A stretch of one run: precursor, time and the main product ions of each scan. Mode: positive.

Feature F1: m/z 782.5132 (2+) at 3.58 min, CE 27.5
intense (>50%) | 309.279
moderate (15-50%) | 133.086; 177.113
faint (<15%) | 331.177; 131.071; 283.175; 155.071; 287.150; 310.284; 375.202; 239.150; 137.059; 195.123; 327.203; 419.229; 221.138; 111.044; 243.124; 463.254; 175.096; 199.097; 113.059

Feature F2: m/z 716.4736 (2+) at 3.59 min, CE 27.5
intense (>50%) | 133.086; 309.280
moderate (15-50%) | 177.113
faint (<15%) | 113.060; 287.150; 199.097; 99.044; 184.073; 1163.636; 111.045; 239.150; 243.122; 468.865; 1066.271; 788.347; 222.352; 677.042; 126.862; 131.071; 111.649; 127.881; 131.499

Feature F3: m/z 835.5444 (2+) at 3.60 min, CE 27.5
intense (>50%) | 283.264
moderate (15-50%) | 133.086
faint (<15%) | 309.281; 1125.494; 1638.406; 488.586; 275.637; 460.308; 264.909; 153.987; 146.513; 116.228; 144.668; 136.474

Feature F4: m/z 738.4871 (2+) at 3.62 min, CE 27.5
intense (>50%) | 309.280; 133.086
moderate (15-50%) | 177.113
faint (<15%) | 155.071; 111.044; 113.060; 310.283; 131.071; 239.149; 283.177; 175.097; 287.149; 221.139; 375.204; 137.060; 243.123; 121.102; 151.097; 331.176; 195.123; 371.230; 199.097

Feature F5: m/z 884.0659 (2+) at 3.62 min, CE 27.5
intense (>50%) | 309.279
moderate (15-50%) | 133.086
faint (<15%) | 310.284; 177.113; 1488.996; 1465.665; 1083.979; 718.742; 654.749; 182.453; 283.177; 270.083; 260.463; 177.219; 155.072; 133.437; 131.070

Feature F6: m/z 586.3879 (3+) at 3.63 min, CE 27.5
intense (>50%) | 527.260; 309.279; 1312.543
moderate (15-50%) | 1169.242; 133.086; 1217.056; 1121.862; 350.240; 429.817; 459.252; 180.360; 186.233; 183.432

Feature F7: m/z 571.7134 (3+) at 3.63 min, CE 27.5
intense (>50%) | 512.285
faint (<15%) | 511.279; 1388.999; 1209.274; 184.073; 556.193; 513.866; 133.086; 146.982; 194.342

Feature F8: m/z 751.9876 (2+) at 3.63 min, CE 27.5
intense (>50%) | 309.279; 133.086
moderate (15-50%) | 177.113
faint (<15%) | 111.045; 155.071; 310.283; 239.149; 131.070; 175.097; 113.060; 137.060; 195.124; 1010.914; 287.149; 157.087; 693.297; 419.230; 327.199; 199.097; 121.102; 1144.948; 265.254

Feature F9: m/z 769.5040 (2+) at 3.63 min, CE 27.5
intense (>50%) | 283.264
moderate (15-50%) | 133.086
faint (<15%) | 309.280; 898.475; 909.426; 402.252; 270.206; 702.059; 246.086; 207.835; 216.119; 179.344

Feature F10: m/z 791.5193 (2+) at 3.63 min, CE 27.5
intense (>50%) | 283.264
moderate (15-50%) | 133.086; 309.281
faint (<15%) | 311.291; 537.223; 337.472; 847.824; 383.737; 145.685

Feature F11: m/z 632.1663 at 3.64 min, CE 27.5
intense (>50%) | 632.169; 572.150
moderate (15-50%) | 91.954; 89.060; 91.949; 309.277; 133.087; 145.825; 159.859; 90.900

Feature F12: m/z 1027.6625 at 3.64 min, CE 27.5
intense (>50%) | 104.107
moderate (15-50%) | 473.267; 459.249; 91.952; 532.339; 309.282; 899.105; 133.086; 78.936
faint (<15%) | 702.060; 112.928

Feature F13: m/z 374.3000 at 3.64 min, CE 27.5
intense (>50%) | 374.304
faint (<15%) | 91.951; 71.172; 80.357; 53.823

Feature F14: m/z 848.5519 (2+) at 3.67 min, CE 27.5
intense (>50%) | 309.280
moderate (15-50%) | 133.086
faint (<15%) | 177.113; 310.285; 155.070; 331.175; 327.201; 375.202; 131.070; 283.176; 239.150

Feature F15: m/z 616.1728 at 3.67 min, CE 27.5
intense (>50%) | 616.179
moderate (15-50%) | 557.166
faint (<15%) | 91.952; 61.907; 543.151; 89.060; 498.152; 473.163; 178.917

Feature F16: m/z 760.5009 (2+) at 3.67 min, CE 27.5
intense (>50%) | 309.280
moderate (15-50%) | 133.086
faint (<15%) | 177.113; 111.045; 287.150; 155.071; 239.149; 113.060; 283.176; 331.178; 243.123; 310.282; 199.098; 137.060; 195.124; 131.071; 175.097; 375.202

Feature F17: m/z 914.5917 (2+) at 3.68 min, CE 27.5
intense (>50%) | 309.280
moderate (15-50%) | 133.086
faint (<15%) | 177.112; 310.285; 311.294; 131.070; 375.202; 137.059; 243.122; 704.612; 580.294; 420.825; 283.176

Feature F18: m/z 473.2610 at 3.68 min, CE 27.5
intense (>50%) | 473.266; 146.982
moderate (15-50%) | 327.291
faint (<15%) | 91.951; 430.501; 456.389; 82.892

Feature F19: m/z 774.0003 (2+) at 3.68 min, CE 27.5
intense (>50%) | 309.280
moderate (15-50%) | 133.086
faint (<15%) | 177.112; 310.283; 155.070; 375.202; 283.175; 239.150; 1185.866; 111.044; 731.634; 131.070; 195.124; 833.969; 243.125

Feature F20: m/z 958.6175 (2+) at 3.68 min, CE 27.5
intense (>50%) | 309.280
moderate (15-50%) | 133.086
faint (<15%) | 311.297; 605.931; 920.551; 644.828; 398.353; 307.493; 192.980; 150.943; 138.188

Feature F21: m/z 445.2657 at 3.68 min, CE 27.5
intense (>50%) | 445.270
moderate (15-50%) | 91.954
faint (<15%) | 425.963; 131.925

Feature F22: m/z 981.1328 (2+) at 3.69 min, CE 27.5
intense (>50%) | 309.281
moderate (15-50%) | 962.354; 1721.937; 901.329; 1758.976; 784.346; 1259.198; 684.809; 445.087; 415.580
faint (<15%) | 548.739; 545.387; 177.113; 155.141; 148.454; 175.097

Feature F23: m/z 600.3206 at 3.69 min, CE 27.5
intense (>50%) | 104.107; 473.265
moderate (15-50%) | 91.953; 91.948; 532.339; 288.113; 161.010; 235.184; 84.108

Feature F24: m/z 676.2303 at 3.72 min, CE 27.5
intense (>50%) | 616.179
faint (<15%) | 557.164; 657.205

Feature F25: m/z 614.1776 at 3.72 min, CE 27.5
intense (>50%) | 614.184
moderate (15-50%) | 555.170
faint (<15%) | 91.953; 89.060; 487.282; 133.086; 393.969; 91.948; 167.147; 235.286; 170.907; 184.957

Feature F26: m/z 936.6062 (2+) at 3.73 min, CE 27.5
intense (>50%) | 309.280
moderate (15-50%) | 133.086; 310.284
faint (<15%) | 1001.023; 707.846; 459.586; 353.796; 277.141; 131.071; 143.641; 177.112; 136.619; 134.406

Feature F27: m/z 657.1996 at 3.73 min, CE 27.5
intense (>50%) | 616.179
faint (<15%) | 557.166

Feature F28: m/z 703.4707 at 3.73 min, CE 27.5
intense (>50%) | 703.478
moderate (15-50%) | 91.953; 283.265
faint (<15%) | 184.074; 335.222; 89.060; 133.087; 466.107; 587.488; 193.967; 52.895; 280.270

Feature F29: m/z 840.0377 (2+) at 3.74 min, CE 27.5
intense (>50%) | 309.279
moderate (15-50%) | 133.087
faint (<15%) | 177.112; 575.362; 133.094; 238.560; 232.050; 119.451

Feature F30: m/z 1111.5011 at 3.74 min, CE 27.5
intense (>50%) | 616.178
moderate (15-50%) | 91.950; 91.955; 104.108; 444.030; 209.906
faint (<15%) | 519.940

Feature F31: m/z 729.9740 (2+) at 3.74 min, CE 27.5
intense (>50%) | 309.279
moderate (15-50%) | 133.086
faint (<15%) | 177.113; 287.149; 184.074; 195.122; 135.118; 243.124; 121.868; 1083.530; 283.177; 1090.739; 111.045; 465.237; 155.071; 231.453; 313.807; 600.828; 147.870; 131.071

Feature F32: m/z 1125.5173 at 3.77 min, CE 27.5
intense (>50%) | 616.181; 91.952
moderate (15-50%) | 104.107; 182.064; 266.895; 617.176; 115.130; 522.662; 669.235

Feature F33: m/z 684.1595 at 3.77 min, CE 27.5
intense (>50%) | 521.140; 91.952; 656.167
moderate (15-50%) | 594.173; 309.282; 612.176; 133.087; 579.146; 89.060; 119.897; 456.158

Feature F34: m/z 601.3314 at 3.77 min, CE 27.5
intense (>50%) | 184.074
moderate (15-50%) | 341.306; 91.950
faint (<15%) | 185.078; 415.912; 420.438; 437.473; 86.893; 57.968

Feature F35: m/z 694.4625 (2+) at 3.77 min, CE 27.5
intense (>50%) | 309.279; 133.086
moderate (15-50%) | 184.074
faint (<15%) | 310.282; 177.114; 199.097; 111.044; 912.073; 867.672; 97.102; 386.492; 215.764; 131.505

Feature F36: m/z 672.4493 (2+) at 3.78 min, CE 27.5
intense (>50%) | 489.357; 309.280; 613.345; 184.074; 133.086
moderate (15-50%) | 177.112
faint (<15%) | 1028.299; 1328.386; 335.862; 313.587; 173.760; 171.081

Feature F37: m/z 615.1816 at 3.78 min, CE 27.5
intense (>50%) | 615.187
moderate (15-50%) | 91.950; 556.172
faint (<15%) | 522.804; 280.750; 91.955; 547.364; 209.834; 251.778; 167.045; 96.021

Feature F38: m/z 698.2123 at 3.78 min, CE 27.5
intense (>50%) | 521.140; 89.060; 594.169
moderate (15-50%) | 91.951; 184.074; 418.494; 656.164; 508.677; 201.760

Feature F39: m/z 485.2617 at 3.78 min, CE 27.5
intense (>50%) | 485.263; 91.948; 91.954; 420.031
moderate (15-50%) | 427.156; 104.107; 388.996; 54.037

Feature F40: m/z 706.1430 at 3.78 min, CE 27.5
intense (>50%) | 521.141; 184.074; 678.159; 77.969; 576.122
moderate (15-50%) | 89.060; 412.728; 91.952; 116.993; 78.951; 70.933; 61.892; 85.944

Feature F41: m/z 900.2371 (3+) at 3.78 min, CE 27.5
intense (>50%) | 311.295
moderate (15-50%) | 309.280; 2522.606; 1443.080; 1048.505; 721.047; 372.789; 486.968; 348.566
faint (<15%) | 248.335

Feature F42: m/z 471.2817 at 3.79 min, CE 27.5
intense (>50%) | 471.285; 411.172
moderate (15-50%) | 91.953; 155.832; 174.871; 56.963; 67.037; 50.911

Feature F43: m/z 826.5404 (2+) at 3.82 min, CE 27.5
intense (>50%) | 309.279
moderate (15-50%) | 133.086
faint (<15%) | 177.112; 311.296; 310.283; 307.264; 243.123; 1093.972; 491.060; 155.071; 131.070; 283.175; 239.148; 323.983; 199.097; 227.250; 175.097; 137.059; 121.661; 179.014

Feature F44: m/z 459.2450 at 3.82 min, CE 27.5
intense (>50%) | 459.249; 91.948
moderate (15-50%) | 91.954; 146.982; 253.178; 108.050; 276.154; 109.126; 103.956; 50.941

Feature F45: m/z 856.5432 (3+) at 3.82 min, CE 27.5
intense (>50%) | 311.295
moderate (15-50%) | 309.279; 988.607; 312.298; 1420.892; 414.460; 557.448; 177.112; 275.201; 392.403; 253.392; 204.795; 238.415

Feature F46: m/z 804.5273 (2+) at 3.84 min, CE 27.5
intense (>50%) | 309.279; 133.086
moderate (15-50%) | 310.285; 177.112
faint (<15%) | 543.350; 1091.303; 117.091; 309.314; 483.585; 221.139; 183.184; 123.393; 114.783; 117.050

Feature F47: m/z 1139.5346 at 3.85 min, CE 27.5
intense (>50%) | 616.179
faint (<15%) | 86.097; 146.982; 547.357; 487.284; 546.353; 104.107; 488.286; 657.206; 1139.547; 557.162

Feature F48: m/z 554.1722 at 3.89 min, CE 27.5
intense (>50%) | 104.108; 184.074
moderate (15-50%) | 91.952; 449.046; 255.232; 303.016; 51.923

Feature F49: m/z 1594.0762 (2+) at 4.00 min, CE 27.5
intense (>50%) | 546.355; 487.281
moderate (15-50%) | 547.358; 488.284
faint (<15%) | 1069.721; 1070.722; 538.388

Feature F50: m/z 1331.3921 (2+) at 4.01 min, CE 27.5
intense (>50%) | 546.355; 487.281
moderate (15-50%) | 547.358
faint (<15%) | 488.284; 1069.720; 538.388; 1070.726; 341.306

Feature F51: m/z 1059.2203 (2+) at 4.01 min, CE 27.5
intense (>50%) | 184.074; 524.373
moderate (15-50%) | 506.365; 697.405; 978.168; 751.067; 444.042; 170.827
faint (<15%) | 161.373

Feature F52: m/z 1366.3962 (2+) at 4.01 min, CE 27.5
intense (>50%) | 546.355; 487.281
moderate (15-50%) | 547.358; 488.284
faint (<15%) | 1069.719; 1070.730; 548.360; 489.289; 341.309; 487.354

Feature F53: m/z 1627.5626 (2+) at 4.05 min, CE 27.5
intense (>50%) | 546.355; 487.282
moderate (15-50%) | 1069.721
faint (<15%) | 547.358; 1070.724; 488.288; 538.391; 932.020; 817.427; 487.792; 539.101; 402.557; 399.668

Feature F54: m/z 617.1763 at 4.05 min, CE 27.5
intense (>50%) | 617.182
moderate (15-50%) | 558.169; 91.950
faint (<15%) | 192.954; 91.955; 97.945; 131.103; 61.011; 55.945; 133.087

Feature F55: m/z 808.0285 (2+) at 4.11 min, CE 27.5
intense (>50%) | 309.280; 133.086; 871.614
moderate (15-50%) | 184.075; 233.485; 153.299; 161.428; 139.332; 122.931; 117.722

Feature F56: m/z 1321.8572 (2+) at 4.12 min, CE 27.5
intense (>50%) | 546.354; 487.281
moderate (15-50%) | 547.357
faint (<15%) | 488.285; 2392.753; 513.667; 1116.750; 1097.422; 374.907; 740.367; 592.352; 308.590; 230.603

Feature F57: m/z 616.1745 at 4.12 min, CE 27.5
intense (>50%) | 616.179
moderate (15-50%) | 91.952; 557.164
faint (<15%) | 104.107; 489.286; 470.232; 346.955; 267.842; 105.073; 172.131; 74.990; 133.919

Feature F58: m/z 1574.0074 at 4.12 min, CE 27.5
intense (>50%) | 487.280; 546.355
moderate (15-50%) | 488.285; 547.364
faint (<15%) | 841.071; 396.789; 307.386; 322.137; 320.759; 126.677; 187.614; 169.876; 118.540; 113.527

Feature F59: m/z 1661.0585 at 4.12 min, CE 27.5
intense (>50%) | 546.355; 487.282
moderate (15-50%) | 1069.739; 857.321
faint (<15%) | 1149.588; 946.513; 293.349; 376.007; 192.853; 173.727; 116.937; 130.031

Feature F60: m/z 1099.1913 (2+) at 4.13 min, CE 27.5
intense (>50%) | 487.281; 546.356
moderate (15-50%) | 547.361
faint (<15%) | 488.285; 2000.566; 617.302; 680.901; 425.586; 282.159; 345.321; 245.907; 171.543

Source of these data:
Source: Mus musculus
MS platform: Thermo Q Exactive Orbitrap
Study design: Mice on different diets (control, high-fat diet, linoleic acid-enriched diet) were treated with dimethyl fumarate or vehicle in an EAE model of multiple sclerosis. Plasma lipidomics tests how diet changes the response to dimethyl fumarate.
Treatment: dimethyl fumarate
Material: blood plasma
Medium: high-fat diet
Run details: diet: HFD; chromatography: Reversed phase; Thermo Acclaim C30 (150 x 2.1mm,3um)
Study: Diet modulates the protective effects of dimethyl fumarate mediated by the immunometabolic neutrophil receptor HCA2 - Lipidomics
